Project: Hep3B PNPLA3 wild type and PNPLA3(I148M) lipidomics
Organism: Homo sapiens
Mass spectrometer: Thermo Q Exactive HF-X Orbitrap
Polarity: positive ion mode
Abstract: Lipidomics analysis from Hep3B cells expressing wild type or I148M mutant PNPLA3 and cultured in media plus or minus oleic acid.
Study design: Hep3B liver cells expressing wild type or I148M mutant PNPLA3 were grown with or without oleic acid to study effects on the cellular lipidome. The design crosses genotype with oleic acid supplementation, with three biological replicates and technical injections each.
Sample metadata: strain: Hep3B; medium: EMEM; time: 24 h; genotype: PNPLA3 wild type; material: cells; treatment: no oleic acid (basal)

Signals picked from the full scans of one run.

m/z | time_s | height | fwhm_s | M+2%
822.5403 | 742 | 1.9e6 | 7 | 37
658.5092 | 742 | 1.6e6 | 61 | -
874.5569 | 742 | 7.3e5 | 5 | -
784.6694 | 743 | 1.7e6 | 5 | -
810.6889 | 743 | 1.3e6 | 7 | -
802.5593 | 743 | 8.4e5 | 14 | -
468.3891 | 743 | 8.2e5 | 13 | -
803.8963 | 743 | 6.7e5 | 14 | -
854.6363 | 743 | 6.6e5 | 10 | -
858.5960 | 745 | 3.0e6 | 8 | -
882.5975 | 745 | 2.1e6 | 4 | -
744.5889 | 745 | 1.8e6 | 13 | -
577.5184 | 745 | 1.5e6 | 12 | -
683.6564 | 745 | 6.4e5 | 23 | -
856.5819 | 746 | 6.4e6 | 5 | -
720.5870 | 746 | 1.5e6 | 6 | -
828.5754 | 746 | 1.1e6 | 4 | -
1619.1801 | 746 | 1.0e6 | 4 | -
778.5994 | 746 | 8.4e5 | 19 | -
703.5406 | 746 | 6.9e5 | 26 | -
757.6202 | 747 | 2.0e6 | 4 | -
564.5343 | 747 | 1.8e6 | 6 | -
772.5214 | 747 | 1.6e6 | 5 | -
827.5987 | 747 | 7.0e5 | 4 | -
932.6212 | 748 | 7.1e6 | 7 | 23
655.5650 | 748 | 5.0e6 | 6 | -
1594.1762 | 748 | 4.2e6 | 8 | 98
1568.1614 | 748 | 4.2e6 | 5 | -
1544.1601 | 748 | 3.4e6 | 9 | -
1518.1426 | 748 | 2.5e6 | 10 | -
546.5241 | 748 | 2.4e6 | 6 | -
915.5952 | 748 | 2.0e6 | 6 | -
734.2100 | 748 | 1.8e6 | 5 | -
728.7822 | 749 | 4.3e6 | 8 | -
740.4233 | 749 | 3.9e6 | 5 | -
1506.1394 | 749 | 2.3e6 | 5 | -
1465.1649 | 749 | 2.0e6 | 4 | -
729.7747 | 749 | 2.0e6 | 4 | -
741.4381 | 749 | 1.9e6 | 6 | -
1516.1270 | 749 | 1.8e6 | 5 | -
601.5183 | 749 | 1.5e6 | 7 | -
736.6145 | 749 | 1.5e6 | 5 | -
1502.1145 | 749 | 2.9e6 | 7 | 65
760.7357 | 750 | 3.7e6 | 17 | -
1529.1330 | 750 | 3.5e6 | 16 | -
761.4598 | 751 | 2.7e6 | 12 | -
889.5782 | 752 | 5.0e6 | 6 | -
1649.1562 | 752 | 4.1e6 | 4 | -
1543.1468 | 752 | 2.2e6 | 17 | -
760.2048 | 753 | 4.2e6 | 18 | -
214.3828 | 753 | 4.1e6 | 9 | -
1533.1579 | 753 | 2.7e6 | 8 | -
780.0587 | 753 | 2.2e6 | 3 | -
1524.1740 | 754 | 5.8e6 | 9 | -
761.9760 | 754 | 2.4e6 | 9 | -
844.5353 | 754 | 1.5e6 | 5 | -
1528.1282 | 755 | 4.7e6 | 13 | -
1151.3644 | 755 | 1.6e6 | 11 | -
760.6893 | 755 | 7.2e6 | 21 | -
767.7721 | 755 | 6.4e6 | 13 | -
1526.1140 | 755 | 2.8e6 | 8 | -
302.7898 | 755 | 2.1e6 | 29 | -
1152.3681 | 755 | 1.6e6 | 14 | -
760.7126 | 756 | 6.3e6 | 5 | -
779.5579 | 756 | 2.0e6 | 14 | -
755.4779 | 757 | 6.2e6 | 14 | -
652.5376 | 757 | 5.7e6 | 6 | -
760.4328 | 757 | 4.6e6 | 7 | -
1584.0984 | 757 | 3.8e6 | 4 | 74
762.6713 | 757 | 2.9e6 | 13 | -
1531.6499 | 757 | 2.5e6 | 13 | -
761.9630 | 757 | 2.2e6 | 17 | -
756.4714 | 757 | 1.7e6 | 8 | -
1578.1454 | 758 | 6.6e6 | 9 | 57
760.4560 | 759 | 5.0e6 | 13 | -
771.5747 | 759 | 2.8e6 | 10 | -
761.1871 | 759 | 2.0e6 | 8 | -
765.5992 | 759 | 1.6e6 | 6 | -
780.1884 | 761 | 4.6e6 | 10 | -
793.0878 | 761 | 4.4e6 | 4 | -
794.1052 | 761 | 2.2e6 | 7 | -
910.6456 | 761 | 2.2e6 | 8 | -
825.6179 | 761 | 2.1e6 | 20 | -
1164.8733 | 761 | 1.6e6 | 6 | -
781.1806 | 761 | 1.6e6 | 18 | -
551.5040 | 761 | 1.5e6 | 6 | -
783.6366 | 761 | 1.2e6 | 10 | -
1481.1225 | 762 | 2.9e6 | 12 | -
772.0753 | 762 | 2.2e6 | 9 | -
1550.1907 | 762 | 2.2e6 | 13 | -
1573.1968 | 763 | 7.3e6 | 15 | -
214.3786 | 763 | 4.1e6 | 30 | -
798.5393 | 763 | 1.8e6 | 14 | -
1452.0994 | 764 | 2.1e6 | 11 | -
788.6497 | 764 | 1.6e6 | 20 | -
814.5599 | 765 | 4.2e6 | 14 | -
780.5537 | 765 | 1.7e6 | 11 | -
809.5864 | 766 | 5.2e6 | 21 | -
786.6663 | 766 | 4.9e6 | 16 | -
1574.2003 | 766 | 4.1e6 | 16 | -
759.6268 | 766 | 2.2e6 | 7 | -
824.5553 | 766 | 1.3e6 | 10 | -
605.5495 | 767 | 7.6e6 | 8 | -
882.6062 | 767 | 6.5e6 | 8 | -
740.5191 | 767 | 4.9e6 | 9 | -
787.5183 | 767 | 3.5e6 | 19 | -
865.5783 | 767 | 2.4e6 | 6 | -
1436.0668 | 768 | 6.9e6 | 7 | 56
815.5618 | 768 | 2.9e6 | 11 | -
214.3758 | 768 | 2.5e6 | 10 | -
890.5892 | 768 | 1.5e6 | 9 | -
718.6108 | 769 | 2.2e6 | 7 | -
1526.1138 | 769 | 1.7e6 | 14 | -
751.5437 | 769 | 1.4e6 | 7 | -
1000.8997 | 770 | 2.1e6 | 16 | -
760.4564 | 770 | 2.1e6 | 4 | -
760.7347 | 770 | 1.6e6 | 6 | -
794.1030 | 770 | 1.6e6 | 10 | -
824.6152 | 771 | 3.0e6 | 27 | -
1527.1164 | 772 | 1.1e6 | 10 | -
1542.1386 | 772 | 8.3e5 | 7 | -
1596.1927 | 773 | 4.2e6 | 14 | 58
1533.1570 | 773 | 2.3e6 | 13 | -
643.5651 | 773 | 1.8e6 | 5 | -
1570.1781 | 774 | 6.6e6 | 12 | -
766.5355 | 774 | 5.4e6 | 10 | -
963.9051 | 774 | 5.0e6 | 6 | -
920.6211 | 774 | 2.3e6 | 6 | -
1622.2046 | 774 | 2.0e6 | 10 | -
1553.1356 | 774 | 1.3e6 | 6 | -
836.6631 | 775 | 1.2e6 | 7 | -
614.4834 | 775 | 1.2e6 | 8 | -
1544.1568 | 775 | 1.1e6 | 5 | -
202.6511 | 775 | 9.6e5 | 9 | -
807.5718 | 775 | 9.1e5 | 6 | -
866.5889 | 775 | 3.5e6 | 9 | -
839.6248 | 775 | 1.9e6 | 29 | -
1620.1927 | 775 | 1.4e6 | 11 | -
762.5497 | 775 | 1.2e6 | 5 | -
864.6371 | 775 | 1.2e6 | 30 | -
832.5816 | 776 | 4.2e6 | 8 | -
1557.1579 | 776 | 2.3e6 | 26 | -
1552.1258 | 776 | 9.9e5 | 6 | -
202.6466 | 776 | 9.7e5 | 8 | -
810.6709 | 777 | 2.3e6 | 9 | -
818.3998 | 777 | 7.7e5 | 6 | -
985.8812 | 778 | 7.5e6 | 9 | -
1486.0834 | 778 | 5.3e6 | 7 | -
1621.1950 | 778 | 1.8e6 | 9 | -
803.8985 | 778 | 1.6e6 | 9 | -
817.3864 | 778 | 1.5e6 | 16 | -
734.5299 | 778 | 1.2e6 | 8 | -
227.0700 | 778 | 1.1e6 | 9 | -
817.5776 | 778 | 8.4e5 | 7 | -
1502.1151 | 780 | 1.7e6 | 15 | -
1916.8923 | 780 | 1.5e6 | 7 | -
302.7928 | 780 | 1.0e6 | 12 | -
1921.3796 | 781 | 3.7e6 | 6 | -
1919.8733 | 781 | 2.2e6 | 3 | -
1931.3757 | 781 | 2.1e6 | 4 | -
1005.8547 | 781 | 1.9e6 | 6 | -
769.4501 | 781 | 1.6e6 | 6 | -
1920.8782 | 781 | 6.7e6 | 4 | -
908.6211 | 781 | 3.3e6 | 10 | -
768.9392 | 781 | 2.2e6 | 7 | -
1547.5978 | 781 | 1.7e6 | 5 | -
1941.3933 | 781 | 1.3e6 | 5 | -
775.8310 | 782 | 2.6e6 | 9 | -
1516.1276 | 782 | 2.5e6 | 8 | -
763.3572 | 782 | 2.4e6 | 9 | -
1931.8737 | 782 | 2.2e6 | 5 | -
768.1474 | 782 | 2.0e6 | 7 | -
1604.1612 | 782 | 1.7e6 | 15 | -
1930.3979 | 782 | 1.5e6 | 5 | -
632.5690 | 782 | 1.5e6 | 9 | -
732.5880 | 782 | 9.2e5 | 27 | -
1558.0953 | 783 | 6.6e6 | 9 | 71
768.6173 | 783 | 6.3e6 | 9 | -
762.3679 | 783 | 5.0e6 | 8 | -
774.8134 | 783 | 4.5e6 | 8 | -
537.5346 | 783 | 1.5e6 | 30 | -
820.5839 | 784 | 3.6e6 | 10 | -
783.6375 | 784 | 1.4e6 | 19 | -
774.5600 | 784 | 1.1e6 | 5 | -
777.5646 | 784 | 1.0e6 | 7 | -
965.9116 | 784 | 1.0e6 | 12 | -
534.5235 | 784 | 9.5e5 | 9 | -
1542.1418 | 784 | 9.0e5 | 20 | -
1562.1152 | 785 | 7.3e6 | 12 | 64
1561.1096 | 785 | 1.9e6 | 9 | -
1933.3794 | 785 | 1.6e6 | 5 | -
806.5058 | 785 | 1.5e6 | 11 | -
810.6893 | 785 | 1.4e6 | 7 | -
540.5342 | 785 | 1.1e6 | 7 | -
653.5494 | 786 | 3.6e6 | 9 | -
1550.1177 | 786 | 1.1e6 | 13 | -
733.6200 | 787 | 2.9e6 | 13 | -
793.0897 | 787 | 1.9e6 | 27 | -
1582.1653 | 787 | 1.4e6 | 21 | -
1577.1430 | 787 | 1.1e6 | 13 | -
755.4808 | 787 | 1.0e6 | 8 | -
803.8984 | 787 | 7.7e5 | 9 | -
816.5458 | 787 | 1.4e6 | 3 | -
1586.1220 | 787 | 1.0e6 | 5 | -
848.5571 | 787 | 9.3e5 | 5 | -
1607.1770 | 787 | 6.7e5 | 4 | -
658.5398 | 788 | 7.2e6 | 8 | 12
828.5733 | 788 | 2.3e6 | 10 | -
866.5880 | 788 | 1.8e6 | 11 | -
1584.1104 | 788 | 1.5e6 | 7 | -
1589.1286 | 788 | 1.1e6 | 5 | -
1534.1820 | 788 | 9.7e5 | 6 | -
1544.1559 | 788 | 9.3e5 | 12 | -
302.7894 | 788 | 8.0e5 | 12 | -
832.5821 | 789 | 5.0e6 | 23 | -
1546.1784 | 789 | 3.4e6 | 18 | -
751.5931 | 789 | 1.7e6 | 20 | -
754.6155 | 789 | 1.5e6 | 55 | -
1283.8175 | 789 | 1.0e6 | 13 | -
767.7678 | 789 | 7.8e5 | 19 | -
864.5745 | 789 | 6.7e5 | 5 | -
684.5555 | 790 | 4.0e6 | 9 | -
706.5379 | 790 | 3.8e6 | 55 | -
786.5322 | 791 | 3.4e6 | 17 | -
812.5422 | 791 | 2.8e6 | 10 | -
214.3756 | 791 | 2.2e6 | 21 | -
1548.1857 | 791 | 1.5e6 | 15 | -
888.6464 | 791 | 1.4e6 | 19 | -
867.5941 | 791 | 1.2e6 | 14 | -
826.5586 | 791 | 1.0e6 | 23 | -
781.1806 | 791 | 9.8e5 | 23 | -
836.6632 | 791 | 6.8e5 | 7 | -
1573.1990 | 792 | 2.8e6 | 16 | -
550.6282 | 793 | 5.3e6 | 6 | -
313.2733 | 793 | 2.1e6 | 10 | -
787.5182 | 793 | 2.0e6 | 22 | -
805.5766 | 793 | 1.1e6 | 16 | -
1576.1353 | 793 | 1.0e6 | 10 | -
794.1053 | 793 | 8.7e5 | 17 | -
775.5616 | 793 | 7.6e5 | 11 | -
412.7772 | 793 | 5.8e5 | 12 | -
786.6857 | 793 | 3.8e6 | 20 | -
786.7100 | 793 | 1.7e6 | 12 | -
1514.1105 | 793 | 1.5e6 | 10 | -
1552.1277 | 793 | 1.2e6 | 16 | -
1504.1295 | 794 | 3.3e6 | 9 | 50
1335.8508 | 794 | 1.3e6 | 9 | -
1519.1482 | 794 | 1.0e6 | 12 | -
1535.0957 | 794 | 9.1e5 | 8 | -
769.5157 | 794 | 6.6e5 | 5 | -
1479.1151 | 794 | 6.1e5 | 6 | -
1531.1501 | 795 | 5.0e6 | 10 | 24
1488.0991 | 795 | 3.8e6 | 6 | 43
753.5498 | 795 | 1.4e6 | 8 | -
882.6060 | 795 | 1.3e6 | 7 | -
551.5031 | 795 | 1.1e6 | 6 | -
1352.8761 | 795 | 8.0e5 | 4 | -
766.5353 | 796 | 6.6e6 | 10 | -
809.6505 | 796 | 4.9e6 | 17 | 13
794.6052 | 796 | 2.2e6 | 13 | -
282.2787 | 796 | 1.0e6 | 12 | -
788.5203 | 796 | 9.4e5 | 9 | -
798.0917 | 796 | 7.5e5 | 14 | -
1568.1566 | 796 | 7.2e5 | 17 | -
828.5065 | 796 | 6.6e5 | 10 | -
591.5343 | 796 | 6.5e5 | 11 | -
567.5531 | 796 | 5.8e5 | 7 | -
786.6663 | 797 | 3.8e6 | 12 | -
830.6377 | 797 | 1.8e6 | 20 | -
1553.1304 | 797 | 1.2e6 | 4 | -
786.7592 | 797 | 7.3e5 | 8 | -
816.5749 | 798 | 3.4e6 | 24 | -
1148.7661 | 798 | 2.5e6 | 7 | 31
752.5590 | 798 | 9.3e5 | 12 | -
842.5880 | 798 | 8.8e5 | 14 | -
214.3728 | 798 | 8.8e5 | 3 | -
824.5560 | 799 | 2.9e6 | 24 | -
831.6390 | 800 | 1.3e6 | 17 | -
934.6377 | 800 | 7.8e5 | 6 | -
779.5657 | 800 | 1.2e6 | 11 | -
703.5739 | 800 | 9.8e5 | 51 | -
870.5523 | 800 | 6.7e5 | 13 | -
782.6054 | 800 | 6.4e5 | 17 | -
891.5953 | 801 | 5.3e6 | 6 | 16
804.6219 | 801 | 9.2e5 | 38 | -
841.5788 | 801 | 7.7e5 | 21 | -
818.6055 | 802 | 5.0e6 | 16 | -
771.6343 | 802 | 2.2e6 | 13 | -
913.5767 | 802 | 1.9e6 | 5 | -
876.5698 | 802 | 8.0e5 | 18 | -
944.5578 | 802 | 6.9e5 | 11 | -
802.5765 | 802 | 6.4e5 | 14 | -
341.3046 | 802 | 5.9e5 | 11 | -
1279.8240 | 804 | 2.0e6 | 6 | 44
874.6317 | 804 | 7.0e5 | 13 | -
615.5339 | 804 | 6.5e5 | 8 | -
820.6181 | 805 | 1.0e6 | 22 | -
1028.9182 | 805 | 7.1e5 | 12 | -
798.5983 | 806 | 6.9e6 | 24 | -
798.5406 | 806 | 2.3e6 | 14 | 22
829.6786 | 806 | 9.3e5 | 15 | -
745.6212 | 807 | 6.5e6 | 16 | 16
825.6183 | 807 | 2.3e6 | 21 | -
825.5591 | 807 | 1.5e6 | 23 | -
1323.0421 | 807 | 1.2e6 | 7 | 44
657.5906 | 807 | 1.0e6 | 17 | -
781.5550 | 807 | 8.3e5 | 31 | -
708.6087 | 807 | 7.8e5 | 18 | -
1103.9394 | 807 | 4.4e6 | 6 | 35
1349.0582 | 807 | 1.9e6 | 8 | 40
1106.7558 | 807 | 1.2e6 | 8 | -
1560.1947 | 807 | 6.5e5 | 26 | -
686.5719 | 807 | 6.5e5 | 5 | -
806.5683 | 808 | 4.9e6 | 10 | -
558.5087 | 808 | 4.0e6 | 6 | 7
579.4380 | 808 | 2.5e6 | 6 | -
1309.8350 | 808 | 1.4e6 | 7 | 34
680.4797 | 808 | 1.2e6 | 71 | -
1326.8612 | 808 | 8.3e5 | 6 | -
1535.1805 | 808 | 6.6e5 | 15 | -
285.2421 | 809 | 2.5e6 | 8 | -
848.6156 | 809 | 2.2e6 | 16 | -
523.4717 | 809 | 2.0e6 | 7 | -
1337.0578 | 809 | 8.6e5 | 12 | -
1129.9552 | 810 | 3.4e6 | 7 | 38
986.7135 | 810 | 1.8e6 | 7 | -
751.5936 | 810 | 1.5e6 | 14 | -
707.5404 | 812 | 1.6e6 | 21 | -
846.5993 | 812 | 9.2e5 | 11 | -
790.6164 | 812 | 6.7e5 | 10 | -
527.4344 | 812 | 6.6e5 | 69 | -
1080.7395 | 813 | 2.3e6 | 8 | 24
664.4572 | 813 | 1.3e6 | 72 | -
862.6310 | 814 | 7.2e6 | 16 | -
1155.9709 | 814 | 3.9e6 | 8 | 32
1205.9865 | 814 | 1.5e6 | 5 | -
1375.0740 | 814 | 9.3e5 | 20 | 51
750.5913 | 815 | 7.1e6 | 19 | -
313.2734 | 815 | 6.1e6 | 7 | -
339.2891 | 815 | 4.0e6 | 10 | -
549.4874 | 815 | 3.8e6 | 9 | -
655.4692 | 815 | 3.6e6 | 7 | 23
605.4539 | 815 | 3.5e6 | 11 | 18
617.5136 | 815 | 2.3e6 | 6 | -
361.2734 | 815 | 1.0e6 | 7 | -
644.5318 | 815 | 6.8e5 | 10 | -
287.2366 | 815 | 6.0e5 | 4 | -
1519.1509 | 815 | 5.9e5 | 17 | -
311.2577 | 815 | 4.1e6 | 8 | -
663.4529 | 815 | 2.4e6 | 66 | -
1232.0015 | 815 | 1.7e6 | 5 | 36
780.9408 | 815 | 1.1e6 | 18 | -
1068.6869 | 815 | 8.6e5 | 6 | -
1561.1995 | 815 | 7.8e5 | 14 | -
740.5562 | 815 | 6.4e5 | 17 | -
665.5109 | 816 | 7.7e6 | 9 | 10
1181.9860 | 816 | 3.1e6 | 8 | 43
631.4697 | 816 | 3.1e6 | 10 | -
681.4843 | 816 | 3.1e6 | 12 | 21
934.6366 | 816 | 2.1e6 | 5 | -
780.5511 | 816 | 2.0e6 | 12 | -
713.6553 | 816 | 6.5e5 | 56 | -
704.5199 | 816 | 6.2e5 | 28 | -
797.6527 | 817 | 5.8e6 | 18 | 17
524.5398 | 817 | 3.7e6 | 7 | -
657.5836 | 817 | 1.9e6 | 5 | -
643.5289 | 817 | 1.5e6 | 10 | -
653.5490 | 817 | 1.3e6 | 8 | -
617.5506 | 817 | 1.2e6 | 10 | -
1363.0727 | 817 | 1.0e6 | 19 | -
1568.1574 | 817 | 7.9e5 | 8 | -
1558.1700 | 817 | 6.1e5 | 17 | -
717.6132 | 817 | 6.1e5 | 58 | -
1253.8093 | 817 | 5.9e5 | 5 | -
610.5402 | 818 | 7.6e6 | 9 | 12
575.5026 | 818 | 2.1e6 | 9 | 19
214.3739 | 818 | 1.3e6 | 19 | -
1389.0883 | 818 | 1.1e6 | 11 | -
1402.0920 | 818 | 8.9e5 | 11 | -
1606.1754 | 818 | 6.1e5 | 12 | -
1258.0183 | 818 | 5.9e5 | 6 | -
702.5421 | 819 | 4.2e6 | 13 | 11
1208.0016 | 819 | 1.6e6 | 9 | -
858.5978 | 819 | 1.4e6 | 16 | -
1570.1750 | 819 | 1.2e6 | 10 | -
1427.1016 | 819 | 7.9e5 | 11 | -
723.5098 | 819 | 6.5e5 | 32 | -
338.3413 | 819 | 5.7e5 | 56 | -
792.5505 | 820 | 5.7e6 | 8 | -
1132.7707 | 820 | 2.7e6 | 7 | 21
1540.1317 | 820 | 1.5e6 | 6 | 56
1528.1280 | 820 | 1.1e6 | 8 | -
816.6281 | 820 | 8.6e5 | 15 | -
1608.1909 | 820 | 6.5e5 | 9 | -
1532.1562 | 820 | 6.3e5 | 12 | -
629.5499 | 821 | 7.6e6 | 8 | -
591.5339 | 821 | 2.6e6 | 10 | -
1544.1622 | 821 | 1.8e6 | 9 | -
1564.1310 | 821 | 1.5e6 | 7 | 74
861.6168 | 821 | 1.5e6 | 14 | -
